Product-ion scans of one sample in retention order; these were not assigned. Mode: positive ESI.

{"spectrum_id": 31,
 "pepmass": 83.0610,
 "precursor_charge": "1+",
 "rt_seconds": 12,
 "peaks": [[83.061, 100], [51.290, 15], [55.055, 12], [51.866, 12], [51.273, 10]]}

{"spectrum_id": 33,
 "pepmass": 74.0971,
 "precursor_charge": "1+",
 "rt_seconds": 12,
 "peaks": [[74.097, 100], [57.046, 4], [57.071, 3], [56.050, 1]]}

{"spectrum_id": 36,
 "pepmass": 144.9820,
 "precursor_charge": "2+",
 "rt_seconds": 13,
 "peaks": [[121.966, 100], [62.930, 73], [144.982, 31], [103.956, 6], [79.641, 3], [103.814, 3], [90.365, 3]]}

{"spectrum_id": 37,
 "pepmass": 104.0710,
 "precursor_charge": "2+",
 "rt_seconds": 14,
 "peaks": [[87.045, 100], [69.034, 33], [86.061, 33], [58.066, 19], [104.071, 11], [60.081, 7], [82.445, 4], [51.206, 4]]}

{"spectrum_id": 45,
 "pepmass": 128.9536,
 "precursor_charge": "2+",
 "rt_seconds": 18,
 "peaks": [[128.954, 100], [62.982, 27], [111.055, 6], [63.536, 6], [77.979, 5], [75.219, 5], [64.514, 5], [115.401, 5]]}

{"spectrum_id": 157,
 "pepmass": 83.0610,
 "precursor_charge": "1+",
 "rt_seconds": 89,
 "peaks": [[83.061, 100], [70.003, 28], [63.422, 27], [50.874, 26], [69.936, 22]]}

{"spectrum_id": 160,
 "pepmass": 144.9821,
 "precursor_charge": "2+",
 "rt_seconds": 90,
 "peaks": [[121.966, 100], [62.930, 53], [144.982, 14], [103.956, 3], [67.370, 2], [112.247, 2], [82.134, 2], [89.837, 2]]}

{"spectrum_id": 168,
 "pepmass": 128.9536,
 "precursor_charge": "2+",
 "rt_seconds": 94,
 "peaks": [[128.954, 100], [62.983, 34], [56.547, 6], [77.360, 4], [81.530, 4], [118.454, 4]]}

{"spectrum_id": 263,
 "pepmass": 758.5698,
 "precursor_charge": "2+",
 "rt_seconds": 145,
 "peaks": [[184.073, 100], [758.570, 77], [86.097, 27], [125.000, 20], [98.985, 12], [71.074, 8], [60.082, 5], [104.107, 2], [56.050, 2]]}

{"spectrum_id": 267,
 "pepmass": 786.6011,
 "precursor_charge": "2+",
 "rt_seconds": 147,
 "peaks": [[184.073, 100], [786.601, 72], [86.097, 29], [125.000, 20], [98.985, 12], [71.074, 8], [60.082, 5], [104.108, 2], [56.050, 2], [185.077, 1]]}

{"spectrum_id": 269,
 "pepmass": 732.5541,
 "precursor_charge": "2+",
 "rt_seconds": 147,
 "peaks": [[184.073, 100], [732.554, 69], [86.097, 27], [125.000, 19], [98.985, 11], [71.074, 9], [60.082, 5], [104.107, 2], [56.050, 2]]}

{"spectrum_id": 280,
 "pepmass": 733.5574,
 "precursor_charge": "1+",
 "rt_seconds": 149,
 "peaks": [[184.073, 100], [733.558, 87], [86.097, 29], [125.000, 21], [185.077, 15], [98.985, 13], [71.074, 10], [60.082, 6], [87.100, 4], [104.107, 3], [56.050, 1], [126.003, 1]]}

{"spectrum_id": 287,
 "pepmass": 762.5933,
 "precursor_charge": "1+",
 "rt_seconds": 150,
 "peaks": [[184.073, 100], [762.596, 79], [86.097, 29], [125.000, 21], [185.077, 14], [98.985, 13], [71.074, 10], [60.082, 6], [186.078, 6], [87.100, 4], [104.107, 3], [56.050, 2], [126.003, 1]]}

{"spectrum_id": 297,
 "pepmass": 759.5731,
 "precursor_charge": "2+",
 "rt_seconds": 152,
 "peaks": [[184.073, 100], [759.573, 85], [86.097, 29], [125.000, 23], [98.985, 14], [185.077, 12], [71.074, 9], [60.082, 6], [87.100, 3], [104.107, 2], [56.050, 2], [126.003, 1]]}

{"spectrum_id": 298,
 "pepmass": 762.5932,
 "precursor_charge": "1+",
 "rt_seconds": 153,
 "peaks": [[184.073, 100], [762.596, 88], [86.097, 31], [125.000, 23], [185.077, 14], [98.985, 14], [71.074, 11], [60.082, 7], [186.078, 6], [87.100, 4], [104.107, 3], [56.050, 2], [126.004, 1], [127.004, 1]]}

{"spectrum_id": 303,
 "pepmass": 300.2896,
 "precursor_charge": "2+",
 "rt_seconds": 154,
 "peaks": [[62.061, 100], [300.290, 64], [193.139, 18], [283.264, 12], [57.071, 11], [102.092, 7], [81.070, 6], [71.086, 4], [216.123, 4], [123.117, 4], [84.081, 3], [67.055, 3], [202.108, 3], [95.086, 3], [282.279, 2], [85.102, 2], [55.055, 2], [250.157, 2], [99.044, 2], [143.094, 2], [69.812, 1], [51.324, 1], [302.195, 1], [279.258, 1], [78.266, 1], [72.415, 1], [189.024, 1]]}

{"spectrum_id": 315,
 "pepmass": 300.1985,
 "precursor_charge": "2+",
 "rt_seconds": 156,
 "peaks": [[62.061, 100], [300.199, 19], [193.139, 14], [283.264, 14], [57.071, 11], [102.092, 7], [213.091, 5], [123.117, 5], [71.086, 5], [81.070, 4], [215.497, 4], [143.095, 4], [216.123, 3], [95.086, 3], [67.055, 3], [250.155, 3], [84.082, 3], [88.076, 3], [282.278, 3], [91.055, 3], [202.107, 3], [99.044, 3], [85.102, 2], [55.055, 2], [69.071, 1], [302.198, 1], [159.066, 1], [83.086, 1], [109.101, 1], [79.055, 1], [145.050, 1], [115.040, 1], [55.019, 1]]}

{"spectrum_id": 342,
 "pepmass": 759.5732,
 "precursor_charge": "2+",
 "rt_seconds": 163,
 "peaks": [[184.073, 100], [759.573, 77], [86.097, 26], [125.000, 21], [185.077, 13], [98.985, 13], [71.074, 10], [60.082, 6], [87.100, 3], [216.873, 3], [104.107, 2], [56.050, 2], [126.004, 1]]}

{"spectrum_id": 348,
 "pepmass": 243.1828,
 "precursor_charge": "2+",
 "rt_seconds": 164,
 "peaks": [[243.183, 100], [102.092, 78], [193.139, 44], [302.196, 39], [123.117, 22], [81.071, 18], [84.081, 14], [345.239, 13], [62.061, 12], [214.039, 10], [57.071, 9], [424.306, 8], [202.108, 6], [85.066, 6], [215.152, 4], [67.055, 4], [173.123, 4], [58.066, 4], [95.086, 4], [79.055, 3], [128.107, 3], [99.045, 3], [145.049, 3], [196.173, 2], [226.183, 2], [164.610, 2], [143.094, 2], [324.220, 1], [55.055, 1], [157.072, 1], [140.245, 1], [84.869, 1], [265.440, 1], [55.019, 1], [82.723, 1], [96.661, 1]]}

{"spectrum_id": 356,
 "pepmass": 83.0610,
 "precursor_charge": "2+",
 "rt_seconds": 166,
 "peaks": [[83.061, 100], [55.055, 68], [51.288, 39], [90.132, 37]]}

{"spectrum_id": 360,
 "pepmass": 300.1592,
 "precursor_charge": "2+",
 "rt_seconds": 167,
 "peaks": [[300.160, 100], [213.091, 85], [62.061, 75], [88.076, 64], [91.055, 33], [119.049, 18], [283.263, 11], [57.071, 7], [212.306, 5], [152.062, 5], [165.070, 5], [65.039, 5], [70.066, 4], [212.280, 4], [193.139, 3], [170.073, 3], [157.064, 3], [167.085, 3], [81.071, 3], [71.086, 3], [67.055, 3], [107.050, 2], [142.078, 2], [102.092, 2], [282.280, 2], [129.070, 2], [95.086, 2], [85.102, 2], [137.060, 2], [185.097, 1], [144.057, 1], [195.080, 1], [79.055, 1], [95.050, 1], [123.117, 1], [197.061, 1]]}

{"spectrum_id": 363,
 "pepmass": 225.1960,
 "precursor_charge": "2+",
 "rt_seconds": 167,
 "peaks": [[225.196, 100], [100.113, 21], [55.055, 10], [61.040, 8], [83.086, 6], [143.118, 3], [215.079, 2], [215.053, 1], [151.029, 1]]}

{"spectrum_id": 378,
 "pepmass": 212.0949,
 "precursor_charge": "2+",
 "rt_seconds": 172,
 "peaks": [[212.095, 100], [58.066, 6], [72.081, 5], [90.092, 3], [123.011, 3], [88.076, 1], [59.050, 1], [168.069, 1], [70.066, 1]]}

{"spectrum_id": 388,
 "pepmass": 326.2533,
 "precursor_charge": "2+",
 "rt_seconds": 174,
 "peaks": [[59.050, 100], [309.228, 68], [88.076, 35], [117.092, 28], [214.389, 28], [214.415, 19], [175.133, 14], [57.034, 6], [100.530, 6], [117.099, 6], [157.079, 5], [109.380, 5], [124.022, 5], [79.952, 5], [81.070, 5], [63.482, 5], [123.667, 5], [61.325, 5], [62.061, 5]]}

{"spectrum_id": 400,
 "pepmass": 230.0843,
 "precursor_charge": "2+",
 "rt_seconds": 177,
 "peaks": [[230.085, 100], [121.089, 46], [88.076, 37], [89.080, 21], [106.066, 14], [148.112, 11], [130.032, 7], [120.081, 6], [134.096, 6], [131.036, 5], [133.089, 5], [55.055, 4], [86.007, 4], [132.081, 3], [70.066, 3], [214.929, 3], [84.090, 3], [83.086, 3], [56.058, 2], [118.065, 2], [71.069, 2], [59.991, 1], [105.070, 1], [87.010, 1], [79.055, 1], [91.055, 1], [122.097, 1], [143.072, 1], [119.073, 1], [142.069, 1], [58.066, 1], [103.055, 1], [124.087, 1]]}

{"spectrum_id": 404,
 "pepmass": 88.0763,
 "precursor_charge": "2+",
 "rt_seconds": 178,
 "peaks": [[88.076, 100], [70.066, 36], [72.999, 10], [56.050, 4], [90.822, 2], [96.169, 2], [68.275, 2], [61.998, 2]]}

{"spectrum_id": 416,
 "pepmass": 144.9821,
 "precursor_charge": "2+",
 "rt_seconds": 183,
 "peaks": [[121.966, 100], [62.930, 54], [144.983, 9], [74.097, 5], [78.267, 4], [62.656, 4], [78.424, 3], [67.996, 3], [84.689, 3], [54.426, 3], [52.974, 3], [63.594, 3]]}

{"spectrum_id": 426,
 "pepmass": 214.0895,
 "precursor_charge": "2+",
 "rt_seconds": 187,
 "peaks": [[88.076, 100], [134.097, 83], [214.090, 64], [89.080, 53], [121.089, 49], [70.066, 12], [148.112, 10], [55.055, 10], [106.066, 9], [71.069, 6], [56.058, 5], [131.082, 4], [149.120, 4], [119.073, 4], [120.081, 4], [84.089, 4], [132.085, 4], [70.029, 4], [83.086, 3], [114.055, 3], [115.059, 3], [106.078, 2], [91.055, 2], [105.070, 2], [107.086, 1], [71.033, 1], [95.086, 1], [67.055, 1], [186.941, 1], [161.134, 1], [138.978, 1], [72.082, 1], [63.768, 1]]}

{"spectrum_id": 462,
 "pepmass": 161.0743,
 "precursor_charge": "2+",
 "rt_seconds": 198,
 "peaks": [[88.076, 100], [130.033, 42], [86.007, 21], [161.075, 20], [74.007, 18], [70.066, 13], [100.076, 11], [72.081, 7], [72.046, 4], [135.647, 3], [61.457, 3], [136.340, 3], [105.070, 3], [100.567, 2], [60.069, 2]]}

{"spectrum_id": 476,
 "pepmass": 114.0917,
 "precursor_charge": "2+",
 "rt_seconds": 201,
 "peaks": [[114.092, 100], [69.071, 12], [79.055, 11], [96.081, 8], [72.082, 4], [55.055, 3], [55.019, 2], [97.065, 2], [86.072, 2], [68.050, 2], [67.055, 2], [88.360, 2], [86.097, 1], [70.066, 1], [61.115, 1], [84.568, 1], [52.469, 1]]}

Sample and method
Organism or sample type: Mus musculus
Mass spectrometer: Thermo Q Exactive HF hybrid Orbitrap
Material: Retina
Extract: 80% methanol
Health: hyperglycemia-associated retinopathy (phase I ROP model)
Time: postnatal day 10
Strain: C57BL/6J
Method: HILIC; SeQuant ZIC-pHILIC (150 x 2.1mm, 5um)
Treatment: streptozotocin 50 mg/kg/day i.p. P1-P9
Project: Postnatal hyperglycemia alters amino acid profile in retinas
Repository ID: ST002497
